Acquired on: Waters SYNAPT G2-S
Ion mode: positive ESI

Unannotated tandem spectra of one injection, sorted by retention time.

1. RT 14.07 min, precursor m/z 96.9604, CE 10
idx;m/z (Th);rel. int.
1;72.2915;933
2;73.1115;999
3;84.9877;933

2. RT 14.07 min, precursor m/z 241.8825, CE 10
idx;m/z (Th);rel. int.
1;65.9836;789
2;81.9521;789
3;101.9737;999
4;106.9269;736
5;112.9560;789
6;117.8689;841
7;201.9539;894
8;234.0083;789
9;240.2734;789

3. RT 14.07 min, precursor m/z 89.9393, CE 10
idx;m/z (Th);rel. int.
1;52.6979;937
2;65.3649;874
3;68.7680;937
4;69.7791;874
5;73.9556;874
6;74.0345;999
7;81.2347;931
8;84.1436;874

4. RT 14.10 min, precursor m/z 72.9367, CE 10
idx;m/z (Th);rel. int.
1;57.0144;823
2;66.8842;999
3;70.1434;881

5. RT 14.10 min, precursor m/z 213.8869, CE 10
idx;m/z (Th);rel. int.
1;54.9968;789
2;90.8994;999
3;92.9570;879
4;100.8745;789
5;118.1204;736
6;126.1420;841
7;131.9291;841
8;151.8859;736
9;161.9383;736

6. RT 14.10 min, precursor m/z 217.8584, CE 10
idx;m/z (Th);rel. int.
1;139.9397;999
2;150.8440;583
3;201.0414;874

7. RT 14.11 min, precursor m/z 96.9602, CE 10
idx;m/z (Th);rel. int.
1;61.3239;874
2;69.0099;937
3;77.7737;937
4;80.4776;999
5;90.8909;922

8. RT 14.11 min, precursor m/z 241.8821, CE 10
idx;m/z (Th);rel. int.
1;72.9367;391
2;87.9606;999
3;112.9574;380
4;139.8786;500
5;162.9432;500

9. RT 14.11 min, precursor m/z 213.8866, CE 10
idx;m/z (Th);rel. int.
1;132.9299;999
2;133.9244;542
3;134.9253;400
4;189.0233;457

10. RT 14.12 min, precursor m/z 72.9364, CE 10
idx;m/z (Th);rel. int.
1;55.8129;999

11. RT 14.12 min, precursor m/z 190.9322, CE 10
idx;m/z (Th);rel. int.
1;54.0678;501
2;65.9651;468
3;66.0397;468
4;72.9385;468
5;81.0590;468
6;107.0511;999
7;113.9630;534
8;149.9054;668

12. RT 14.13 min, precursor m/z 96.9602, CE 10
idx;m/z (Th);rel. int.
1;51.9223;823
2;67.9771;823
3;73.0524;940
4;83.0266;881
5;86.0607;999
6;88.9709;823
